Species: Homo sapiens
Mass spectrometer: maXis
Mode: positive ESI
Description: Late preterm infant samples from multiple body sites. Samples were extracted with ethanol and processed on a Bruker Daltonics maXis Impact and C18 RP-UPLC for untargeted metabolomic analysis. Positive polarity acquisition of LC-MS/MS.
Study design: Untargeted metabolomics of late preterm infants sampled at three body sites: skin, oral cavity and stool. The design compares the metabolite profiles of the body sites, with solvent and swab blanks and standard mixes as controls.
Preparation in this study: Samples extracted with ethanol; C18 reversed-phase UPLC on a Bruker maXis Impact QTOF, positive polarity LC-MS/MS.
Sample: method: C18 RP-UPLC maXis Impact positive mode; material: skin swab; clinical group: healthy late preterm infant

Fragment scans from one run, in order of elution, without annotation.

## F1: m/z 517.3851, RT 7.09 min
productMz: [517.3862, 515.3337, 133.0899, 515.3774, 177.1179, 407.2198, 89.0632, 121.0691, 451.2419, 165.0969]
RelativeIntensity: [1000, 19, 17, 16, 11, 10, 10, 8, 7, 5]

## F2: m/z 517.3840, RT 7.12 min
productMz: [517.3859, 133.0901, 515.3337, 89.0614, 177.1189, 515.3821, 144.0802, 451.2464, 102.0706, 514.3174, 275.1217, 121.0679, 85.1040, 407.2165]
RelativeIntensity: [1000, 30, 20, 20, 18, 18, 11, 7, 7, 7, 6, 6, 6, 6]

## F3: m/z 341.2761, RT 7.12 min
productMz: [341.2762, 105.0365, 163.0805, 164.0845, 339.2375, 207.0593, 277.1028, 251.0893, 318.2137, 339.1223]
RelativeIntensity: [1000, 544, 518, 36, 31, 25, 23, 22, 22, 21]

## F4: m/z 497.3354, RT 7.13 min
productMz: [497.3334, 494.3250, 494.8247, 133.0900, 495.3268, 89.0631, 241.2239, 177.1154, 472.3123, 121.0693, 319.1478, 289.1693, 85.1038, 277.1049, 89.0484, 147.0834, 291.2398, 321.1301]
RelativeIntensity: [1000, 147, 131, 65, 59, 54, 48, 22, 18, 14, 13, 13, 12, 12, 11, 11, 11, 11]

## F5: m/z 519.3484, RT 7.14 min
productMz: [517.3860, 519.3467, 516.3376, 516.8413, 133.0905, 177.1183, 89.0631, 517.2834, 241.2249]
RelativeIntensity: [1000, 619, 68, 38, 32, 22, 17, 13, 13]

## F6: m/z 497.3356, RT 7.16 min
productMz: [497.3334, 494.3247, 494.8268, 495.3251, 133.0890, 89.0638, 177.1166, 241.2234, 251.0874, 472.3170, 102.0693, 472.8091, 221.1501, 333.1957, 353.2070, 277.1090, 495.8263, 124.0845]
RelativeIntensity: [1000, 185, 94, 60, 48, 40, 32, 30, 19, 15, 13, 12, 11, 11, 10, 10, 9, 9]

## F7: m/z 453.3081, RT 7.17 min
productMz: [453.3058, 450.2965, 450.7976, 451.3001, 133.0900, 277.1047, 241.2250, 251.0893, 275.1206, 89.0635, 207.0589, 251.0656, 428.7888, 102.0696, 71.0887, 205.0571, 428.2776, 365.1680]
RelativeIntensity: [1000, 538, 329, 114, 69, 52, 48, 41, 40, 34, 28, 28, 26, 25, 24, 21, 21, 20]

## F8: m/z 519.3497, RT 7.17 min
productMz: [519.3475, 517.3854, 516.3386, 516.8399, 133.0892, 177.1190, 89.0633, 124.0848, 144.0820, 517.2904, 277.1044, 241.2229, 251.0903, 517.8481, 289.1711, 494.8309, 419.2374, 90.0642]
RelativeIntensity: [1000, 695, 100, 71, 47, 24, 22, 15, 14, 13, 10, 9, 9, 9, 8, 8, 8, 7]

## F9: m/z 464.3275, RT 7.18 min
productMz: [89.0619, 133.0900, 337.1700, 177.1184, 289.1736, 461.2983, 156.0822, 251.0876, 377.2128, 371.2175, 333.2003, 433.2166, 413.3015, 318.2164, 353.2141, 375.2183, 102.0707, 87.0489]
RelativeIntensity: [1000, 940, 573, 445, 414, 381, 354, 269, 262, 206, 201, 193, 186, 172, 166, 159, 155, 150]

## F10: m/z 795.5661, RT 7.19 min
productMz: [795.5660, 793.5513]
RelativeIntensity: [1000, 23]

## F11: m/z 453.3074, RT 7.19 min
productMz: [453.3056, 450.2964, 450.7984, 451.3002, 133.0888, 428.2837, 89.0623, 251.0853, 73.0312, 277.1031, 177.1158, 428.7818, 233.0755, 207.0601, 451.7963, 321.1321, 241.2262, 275.1219]
RelativeIntensity: [1000, 466, 409, 97, 91, 74, 72, 53, 42, 39, 36, 36, 32, 29, 28, 25, 24, 23]

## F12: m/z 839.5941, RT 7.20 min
productMz: [839.5934, 837.5731, 133.0896, 835.6376, 836.6398, 177.1167]
RelativeIntensity: [1000, 15, 7, 5, 5, 5]

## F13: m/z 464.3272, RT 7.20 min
productMz: [89.0620, 133.0898, 177.1177, 333.1968, 144.0831, 433.2056, 375.2080, 461.3078, 283.1828, 156.0822, 318.2161, 85.1036, 207.0610, 451.2138, 233.0793, 439.2776, 289.1686, 318.7219]
RelativeIntensity: [1000, 724, 441, 298, 221, 202, 188, 170, 151, 142, 139, 138, 138, 131, 122, 122, 120, 120]

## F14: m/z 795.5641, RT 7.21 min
productMz: [795.5637, 793.5466, 133.0906]
RelativeIntensity: [1000, 14, 6]

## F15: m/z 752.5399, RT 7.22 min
productMz: [752.5400, 749.5191, 750.5213]
RelativeIntensity: [1000, 31, 19]

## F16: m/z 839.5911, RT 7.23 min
productMz: [839.5914, 133.0897, 837.5746, 836.6423]
RelativeIntensity: [1000, 10, 10, 6]

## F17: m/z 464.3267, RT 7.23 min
productMz: [89.0621, 133.0882, 177.1174, 283.1789, 461.3000, 318.2112, 333.1971, 433.2059, 337.1672, 144.0813, 85.1001, 207.0622, 419.1804, 289.1725, 377.2084, 107.0885, 239.1550, 251.0864]
RelativeIntensity: [1000, 912, 503, 249, 199, 197, 189, 181, 170, 169, 164, 153, 150, 143, 127, 120, 117, 116]

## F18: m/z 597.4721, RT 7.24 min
productMz: [595.3966, 133.0901, 89.0622, 177.1175, 381.1016, 233.0847, 479.1831, 85.1041, 163.0785, 149.0618, 221.1462, 415.2653, 127.1522, 97.1047, 71.0875, 333.1973, 111.1194, 99.1207]
RelativeIntensity: [1000, 843, 486, 331, 214, 187, 150, 130, 98, 98, 65, 61, 61, 57, 47, 43, 39, 38]

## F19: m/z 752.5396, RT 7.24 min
productMz: [752.5395, 749.5168, 750.5219]
RelativeIntensity: [1000, 22, 14]

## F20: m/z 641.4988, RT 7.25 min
productMz: [133.0894, 177.1173, 89.0624, 639.4237, 221.1429, 85.1034, 117.0930, 134.0917, 127.1523, 183.2178, 111.1203, 87.0473, 459.2892, 113.1364, 178.1216, 362.2432, 315.2992, 175.1004]
RelativeIntensity: [1000, 467, 447, 430, 137, 113, 77, 76, 74, 61, 55, 51, 50, 47, 45, 44, 44, 40]

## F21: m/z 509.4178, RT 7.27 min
productMz: [507.3419, 133.0896, 89.0620, 177.1165, 85.1037, 327.2134, 289.1702, 333.2026, 296.2052, 362.2409, 71.0870, 375.2109, 283.1831, 377.2275, 111.1205, 340.2315, 131.0726, 221.1417]
RelativeIntensity: [1000, 569, 508, 195, 116, 72, 70, 68, 63, 59, 55, 46, 45, 43, 42, 40, 40, 39]

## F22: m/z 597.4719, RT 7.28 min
productMz: [133.0892, 89.0625, 177.1172, 595.3937, 85.1039, 221.1473, 233.0869, 381.1071, 271.2712, 597.4686, 127.1518, 415.2664, 149.0650, 178.1216, 479.1794, 134.0945, 113.1356, 107.0748]
RelativeIntensity: [1000, 479, 332, 259, 161, 72, 70, 68, 62, 61, 60, 59, 49, 46, 46, 45, 44, 43]

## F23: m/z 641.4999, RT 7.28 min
productMz: [133.0894, 89.0624, 177.1169, 639.4220, 221.1455, 85.1035, 113.1353, 134.0955, 71.0880, 117.0922, 178.1223, 127.1511, 99.1202, 641.4961, 111.1188, 87.0479, 315.2982, 340.2329]
RelativeIntensity: [1000, 527, 473, 148, 117, 112, 105, 76, 75, 59, 58, 57, 56, 53, 53, 52, 46, 46]

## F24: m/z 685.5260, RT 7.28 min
productMz: [133.0898, 177.1173, 89.0622, 683.4446, 85.1039, 221.1393, 113.1359, 183.2169, 127.1508, 134.0918, 271.2695, 117.0955, 682.4551, 135.1032, 315.2939, 355.2910, 503.3223, 227.2407]
RelativeIntensity: [1000, 576, 437, 117, 99, 94, 77, 67, 65, 63, 60, 59, 59, 58, 57, 57, 57, 52]

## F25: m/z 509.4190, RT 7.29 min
productMz: [133.0894, 89.0624, 507.3420, 177.1177, 85.1042, 327.2113, 333.1951, 283.1837, 127.1529, 71.0884, 289.1738, 113.1352, 377.2251, 111.1228, 274.1864, 134.0925, 251.0874, 296.2029]
RelativeIntensity: [1000, 679, 408, 392, 289, 115, 94, 78, 74, 67, 64, 62, 62, 61, 55, 51, 50, 50]

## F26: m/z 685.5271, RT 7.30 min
productMz: [133.0896, 89.0623, 177.1169, 221.1451, 85.1038, 683.4480, 355.2930, 183.2164, 113.1363, 87.0469, 117.0957, 682.4528, 315.2964, 134.0923, 131.0737, 362.2411, 99.1203, 175.1019]
RelativeIntensity: [1000, 525, 445, 152, 149, 136, 101, 88, 76, 74, 73, 71, 67, 67, 64, 57, 56, 56]

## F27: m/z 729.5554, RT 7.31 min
productMz: [133.0903, 177.1169, 89.0625, 221.1446, 729.5529, 183.2172, 131.0728, 117.0946, 315.2984, 127.1509, 85.1045, 134.0927, 727.4766, 113.1362, 175.1015, 265.1723, 384.2584, 271.2695]
RelativeIntensity: [1000, 441, 417, 130, 99, 94, 88, 81, 78, 76, 68, 61, 61, 60, 58, 52, 46, 46]

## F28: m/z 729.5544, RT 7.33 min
productMz: [133.0901, 89.0624, 177.1163, 221.1441, 85.1038, 183.2144, 113.1372, 494.3198, 117.0946, 450.2920, 175.1007, 131.0719, 127.1489, 271.2707, 729.5534, 726.4786, 547.3397, 315.2956]
RelativeIntensity: [1000, 394, 379, 121, 108, 94, 68, 54, 53, 52, 51, 50, 49, 48, 45, 45, 43, 42]

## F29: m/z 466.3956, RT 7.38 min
productMz: [89.0627, 133.0901, 85.1043, 177.1168, 71.0877, 283.1862, 239.1549, 333.1972, 83.0880, 151.1001, 195.1262, 99.1197, 377.2278, 134.0934, 183.2149, 463.3155, 97.1047, 289.1697]
RelativeIntensity: [1000, 818, 348, 343, 173, 152, 124, 114, 78, 67, 65, 57, 55, 53, 52, 51, 48, 47]

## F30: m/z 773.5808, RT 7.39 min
productMz: [133.0896, 89.0624, 177.1171, 183.2148, 85.1040, 221.1444, 227.2430, 113.1359, 134.0934, 315.3010, 117.0947, 127.1514, 99.1200, 271.2710, 131.0717, 773.5871, 739.4420, 707.5061]
RelativeIntensity: [1000, 583, 498, 188, 107, 106, 87, 87, 81, 78, 77, 71, 66, 62, 61, 56, 55, 54]

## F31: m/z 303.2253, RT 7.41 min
productMz: [89.0258, 71.0156, 145.0899, 99.0110, 167.0630, 251.0493, 107.0372]
RelativeIntensity: [1000, 187, 149, 82, 29, 29, 28]

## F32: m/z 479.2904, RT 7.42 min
productMz: [219.0112, 137.0033, 133.0888, 191.0160, 89.0623, 201.0026, 177.1168, 283.1843, 275.0768, 293.0888, 237.0220, 476.3211, 349.1534, 477.3317, 220.0138, 193.0675, 465.3880, 175.0206]
RelativeIntensity: [1000, 413, 273, 191, 155, 135, 118, 99, 95, 92, 89, 84, 76, 73, 72, 51, 41, 41]

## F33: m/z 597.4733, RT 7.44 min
productMz: [133.0897, 89.0624, 177.1174, 384.2553, 183.2164, 384.7607, 85.1033, 113.1359, 117.0942, 318.2134, 221.1457, 99.1203, 127.1522, 134.0930, 415.2657, 271.2707, 362.2408, 71.0877]
RelativeIntensity: [1000, 627, 475, 228, 149, 122, 121, 72, 70, 70, 66, 66, 60, 59, 44, 43, 42, 42]

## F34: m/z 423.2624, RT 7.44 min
productMz: [180.9949, 152.9991, 162.9838, 199.0058, 134.9878, 237.0592, 181.9984, 311.1346, 154.0025, 255.0701, 163.9876, 182.9986]
RelativeIntensity: [1000, 424, 312, 167, 91, 51, 44, 17, 17, 15, 12, 12]

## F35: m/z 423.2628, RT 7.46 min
productMz: [180.9951, 152.9993, 162.9841, 199.0063, 134.9882, 181.9989, 237.0588, 154.0031, 311.1339, 163.9879, 171.0105, 255.0697, 182.9998]
RelativeIntensity: [1000, 481, 348, 157, 111, 46, 41, 18, 14, 13, 13, 13, 11]

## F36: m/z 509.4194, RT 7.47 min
productMz: [133.0895, 296.2015, 89.0628, 177.1175, 296.7028, 85.1035, 183.2144, 507.3239, 327.2106, 283.1823, 90.0655, 441.1698, 71.0877, 134.0938, 239.1550, 195.1290, 117.0946, 99.1210]
RelativeIntensity: [1000, 913, 731, 404, 344, 183, 120, 96, 83, 72, 70, 70, 66, 60, 58, 56, 54, 54]

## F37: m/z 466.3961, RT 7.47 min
productMz: [133.0893, 89.0625, 180.9950, 252.1736, 177.1161, 85.1036, 199.0064, 283.1842, 162.9845, 237.0600, 152.9989, 71.0876, 195.1289, 134.0946, 161.0704, 239.1561, 99.1210, 113.1353]
RelativeIntensity: [1000, 723, 631, 376, 292, 198, 165, 144, 128, 115, 97, 95, 82, 70, 67, 64, 63, 46]

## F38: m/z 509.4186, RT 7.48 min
productMz: [133.0895, 89.0621, 296.2007, 177.1166, 85.1044, 296.7059, 71.0873, 183.2152, 274.1841, 327.2120, 134.0922, 97.1034, 283.1823, 507.3196, 111.1200, 297.2061, 117.0939, 127.1513]
RelativeIntensity: [1000, 842, 617, 345, 163, 153, 115, 112, 104, 85, 75, 68, 68, 54, 51, 48, 46, 46]

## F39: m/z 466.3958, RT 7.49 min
productMz: [133.0892, 89.0624, 180.9954, 252.1749, 177.1161, 85.1043, 195.1268, 71.0887, 283.1866, 239.1553, 152.9979, 113.1362, 161.0679, 199.0066, 183.2179, 237.0576, 321.1275, 151.1039]
RelativeIntensity: [1000, 938, 492, 350, 281, 209, 112, 105, 105, 103, 102, 73, 70, 70, 68, 67, 63, 55]

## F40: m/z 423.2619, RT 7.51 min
productMz: [180.9949, 152.9989, 162.9837, 199.0058, 134.9881, 181.9983, 237.0580, 89.0625, 133.0904, 163.9871, 154.0018, 171.0111, 255.0702, 311.1330, 182.9990, 106.9927]
RelativeIntensity: [1000, 526, 365, 173, 110, 46, 39, 33, 30, 17, 16, 15, 14, 13, 13, 11]

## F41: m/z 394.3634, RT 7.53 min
productMz: [89.0621, 195.1279, 133.0889, 151.1014, 230.1605, 177.1159, 71.0857, 207.0228, 147.1179, 377.3330, 85.1051, 139.0550, 109.1036, 204.1409, 148.0460]
RelativeIntensity: [1000, 591, 566, 471, 218, 169, 145, 145, 141, 138, 134, 132, 130, 113, 110]

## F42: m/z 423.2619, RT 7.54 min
productMz: [180.9946, 152.9990, 162.9836, 199.0056, 134.9878, 237.0576, 181.9981, 89.0624, 133.0893, 154.0030, 163.9864, 182.9982, 255.0703, 311.1337, 171.0113]
RelativeIntensity: [1000, 483, 333, 172, 99, 52, 48, 30, 19, 18, 16, 13, 13, 12, 12]

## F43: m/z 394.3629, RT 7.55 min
productMz: [133.0905, 89.0611, 195.1288, 85.1049, 151.0996, 131.0905, 71.0884, 105.0354, 391.7654, 178.1339, 274.1862]
RelativeIntensity: [1000, 856, 730, 244, 221, 206, 172, 168, 165, 156, 132]

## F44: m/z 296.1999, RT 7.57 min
productMz: [296.2002, 251.0876, 207.0592, 233.0773, 277.1047, 205.0956, 183.0819, 163.0334, 161.0691, 181.0418, 139.0533, 225.0717, 274.1824, 189.0493, 145.0216, 275.1944, 148.0621, 252.1714]
RelativeIntensity: [1000, 551, 549, 360, 314, 311, 307, 266, 186, 156, 135, 133, 120, 104, 92, 89, 59, 43]

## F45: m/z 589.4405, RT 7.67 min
productMz: [589.4404, 587.4219, 547.3661, 409.3546]
RelativeIntensity: [1000, 17, 8, 8]

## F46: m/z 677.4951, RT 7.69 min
productMz: [677.4960, 365.1445, 337.1133, 366.1482, 338.1168, 675.4763, 367.1415]
RelativeIntensity: [1000, 240, 105, 32, 19, 17, 5]

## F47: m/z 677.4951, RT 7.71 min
productMz: [677.4947, 365.1442, 337.1120, 366.1492, 338.1169, 675.4726, 675.4180, 184.0773, 355.2878, 367.1484]
RelativeIntensity: [1000, 294, 124, 50, 25, 20, 12, 8, 6, 6]

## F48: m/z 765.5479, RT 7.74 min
productMz: [765.5488, 337.1142, 763.5396, 355.2896, 763.4813, 762.5627, 449.2539, 369.3051, 451.2780, 177.1163]
RelativeIntensity: [1000, 15, 12, 9, 8, 8, 6, 6, 5, 5]

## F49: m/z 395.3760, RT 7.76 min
productMz: [145.1042, 159.1211, 395.3752, 133.1040, 147.1200, 173.1362, 105.0723, 157.1057, 131.0890, 95.0877, 109.1035, 107.0885, 123.1210, 81.0721, 119.0874, 213.1677, 117.0731, 161.1358]
RelativeIntensity: [1000, 873, 767, 686, 617, 373, 327, 326, 286, 278, 263, 255, 238, 231, 221, 213, 194, 194]

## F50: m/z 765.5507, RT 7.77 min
productMz: [765.5485, 449.2627, 337.1092, 762.5204, 763.5439, 762.9962, 451.2778, 433.3227]
RelativeIntensity: [1000, 22, 21, 20, 16, 8, 7, 7]

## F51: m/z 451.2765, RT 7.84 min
productMz: [451.2762, 395.2140, 435.3348, 233.1597, 229.1638, 205.1629, 448.3206, 449.3249, 95.0885, 163.1165, 133.0895, 425.3502, 173.1323, 89.0620, 247.1844, 111.1204, 436.3411, 234.1639]
RelativeIntensity: [1000, 92, 79, 74, 52, 45, 43, 39, 39, 38, 35, 33, 33, 32, 29, 23, 23, 23]

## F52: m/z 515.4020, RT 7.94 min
productMz: [515.4015, 513.3755, 457.3591, 447.2137]
RelativeIntensity: [1000, 71, 16, 15]

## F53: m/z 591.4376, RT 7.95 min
productMz: [411.3709, 589.4404, 412.3749, 413.3795, 429.3828, 591.4453, 393.3619, 430.3895]
RelativeIntensity: [1000, 419, 326, 45, 39, 29, 16, 13]

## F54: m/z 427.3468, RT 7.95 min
productMz: [427.3473, 381.3214, 273.2291, 151.0789, 225.0770, 197.0885, 382.3258, 425.3492, 353.2922, 243.1783, 393.3563, 425.3008]
RelativeIntensity: [1000, 184, 40, 38, 28, 27, 26, 24, 24, 21, 20, 20]

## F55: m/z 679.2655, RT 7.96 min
productMz: [677.4935, 365.1440, 337.1118, 366.1458, 338.1160, 367.1508, 613.4189]
RelativeIntensity: [1000, 839, 381, 220, 95, 25, 12]

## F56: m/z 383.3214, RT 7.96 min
productMz: [383.3226, 176.9747, 236.9980]
RelativeIntensity: [1000, 78, 73]

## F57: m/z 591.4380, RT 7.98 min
productMz: [411.3708, 589.4405, 412.3750, 413.3786, 429.3827, 591.4442, 393.3598, 157.1055, 430.3829]
RelativeIntensity: [1000, 351, 318, 42, 35, 21, 13, 11, 11]

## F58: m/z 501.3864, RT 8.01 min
productMz: [501.3867, 499.3725, 499.3271, 121.0675, 186.0920, 455.3553, 415.1898]
RelativeIntensity: [1000, 27, 13, 10, 9, 9, 9]

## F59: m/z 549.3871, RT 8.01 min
productMz: [549.3863, 546.4167, 337.1116, 547.3717, 547.4207, 338.1141, 381.1942, 233.0850]
RelativeIntensity: [1000, 238, 81, 80, 58, 17, 12, 9]

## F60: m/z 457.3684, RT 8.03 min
productMz: [455.3604, 421.3556, 422.3574, 439.3639, 437.3519, 193.1627, 175.1514, 149.1355, 440.3672, 438.3520, 161.1352, 215.1498, 187.1528, 135.1210, 403.3409, 189.1697, 121.1026, 109.1021]
RelativeIntensity: [1000, 521, 179, 161, 141, 73, 70, 59, 57, 55, 54, 54, 48, 47, 46, 40, 36, 34]
